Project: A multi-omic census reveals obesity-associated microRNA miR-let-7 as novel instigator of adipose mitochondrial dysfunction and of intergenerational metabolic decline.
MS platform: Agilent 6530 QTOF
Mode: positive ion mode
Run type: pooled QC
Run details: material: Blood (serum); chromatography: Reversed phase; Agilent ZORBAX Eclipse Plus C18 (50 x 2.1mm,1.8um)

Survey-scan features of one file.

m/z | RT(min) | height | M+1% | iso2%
393.983 | 1.42 | 7.0e2 | - | -
460.964 | 1.42 | 2.7e3 | 29 | 32
427.014 | 1.42 | 1.8e3 | - | -
334.971 | 1.42 | 1.7e3 | - | -
637.019 | 1.42 | 1.7e3 | 30 | -
491.085 | 1.42 | 1.6e3 | - | -
176.105 | 1.42 | 1.2e3 | - | -
652.985 | 1.42 | 1.1e3 | 55 | -
888.981 | 1.42 | 9.3e2 | - | -
112.051 | 1.42 | 8.9e2 | - | -
459.961 | 1.42 | 7.9e2 | - | -
520.976 | 1.42 | 7.8e2 | - | -
344.927 | 1.42 | 7.5e2 | - | -
307.025 | 1.43 | 4.3e3 | - | -
423.009 | 1.43 | 2.9e3 | 27 | 12
158.153 | 1.43 | 2.1e3 | - | -
42.035 | 1.43 | 1.4e3 | - | -
645.018 | 1.43 | 1.3e3 | - | -
879.023 | 1.43 | 1.2e3 | - | -
659.000 | 1.43 | 1.1e3 | - | -
263.123 | 1.43 | 1.1e3 | - | -
164.091 | 1.43 | 8.3e2 | - | -
90.055 | 1.43 | 7.7e2 | - | -
574.298 | 1.43 | 7.5e2 | - | -
193.118 | 1.43 | 4.0e3 | - | -
194.121 | 1.43 | 1.4e3 | - | -
272.008 | 1.43 | 1.4e3 | - | -
142.938 | 1.43 | 7.8e2 | - | -
136.508 | 1.44 | 1.4e3 | - | -
186.075 | 1.44 | 1.1e3 | - | -
194.116 | 1.44 | 9.0e2 | - | -
148.096 | 1.44 | 4.0e3 | - | -
126.055 | 1.44 | 2.7e3 | - | -
397.059 | 1.44 | 1.5e3 | - | -
258.979 | 1.44 | 1.4e3 | - | -
202.033 | 1.44 | 1.4e3 | - | -
178.122 | 1.44 | 1.2e3 | - | -
231.149 | 1.44 | 1.0e3 | - | -
262.999 | 1.44 | 9.5e2 | - | -
242.983 | 1.44 | 9.1e2 | - | -
171.080 | 1.44 | 7.1e2 | - | -
170.080 | 1.45 | 3.3e3 | - | -
130.084 | 1.45 | 3.0e3 | - | -
341.175 | 1.45 | 2.9e3 | 56 | -
198.037 | 1.45 | 2.7e3 | - | -
348.067 | 1.45 | 9.8e2 | - | -
206.032 | 1.45 | 8.1e2 | - | -
134.040 | 1.45 | 8.1e2 | - | -
472.992 | 1.45 | 7.6e2 | - | -
511.257 | 1.45 | 1.9e3 | 51 | -
107.076 | 1.45 | 1.3e3 | - | -
96.044 | 1.45 | 1.1e3 | - | -
206.028 | 1.45 | 1.0e3 | - | -
185.038 | 1.45 | 9.8e2 | - | -
218.139 | 1.46 | 4.1e3 | 18 | -
166.086 | 1.46 | 3.4e3 | - | -
172.957 | 1.46 | 2.5e3 | - | -
224.140 | 1.46 | 1.8e3 | - | -
131.930 | 1.46 | 1.5e3 | - | -
164.096 | 1.46 | 8.5e2 | - | -
295.065 | 1.46 | 7.8e2 | - | -
174.033 | 1.47 | 1.6e3 | - | -
161.004 | 1.47 | 1.0e3 | - | -
130.526 | 1.47 | 9.8e2 | - | -
136.052 | 1.47 | 9.7e2 | - | -
124.093 | 1.47 | 8.5e2 | - | -
80.948 | 1.47 | 8.1e2 | - | -
130.009 | 1.47 | 1.2e3 | - | -
755.092 | 1.47 | 9.9e2 | - | -
263.074 | 1.47 | 9.4e2 | - | -
420.198 | 1.47 | 7.0e2 | - | -
334.047 | 1.48 | 3.7e3 | - | -
689.060 | 1.48 | 1.2e3 | 42 | -
140.065 | 1.48 | 8.9e2 | - | -
829.141 | 1.48 | 7.1e2 | - | -
657.123 | 1.48 | 4.1e3 | 33 | -
103.039 | 1.48 | 1.1e3 | - | -
177.034 | 1.48 | 1.1e3 | - | -
538.126 | 1.48 | 1.1e3 | - | -
659.110 | 1.48 | 1.1e3 | - | -
415.078 | 1.48 | 1.1e3 | - | -
220.131 | 1.48 | 8.1e2 | - | -
733.104 | 1.48 | 7.9e2 | - | -
167.014 | 1.48 | 7.6e2 | - | -
275.570 | 1.49 | 2.4e3 | 21 | -
308.222 | 1.49 | 1.7e3 | - | -
409.085 | 1.49 | 1.6e3 | - | -
679.104 | 1.49 | 1.5e3 | 41 | -
139.051 | 1.49 | 1.4e3 | - | -
104.060 | 1.49 | 1.0e3 | - | -
486.111 | 1.49 | 1.0e3 | - | -
220.127 | 1.49 | 8.8e2 | - | -
126.066 | 1.49 | 4.0e3 | - | -
326.058 | 1.49 | 3.3e3 | - | -
355.074 | 1.49 | 2.2e3 | - | -
296.106 | 1.49 | 1.8e3 | - | -
298.571 | 1.49 | 1.4e3 | - | -
177.032 | 1.49 | 1.1e3 | - | -
179.050 | 1.49 | 1.0e3 | - | -
735.087 | 1.49 | 8.2e2 | - | -
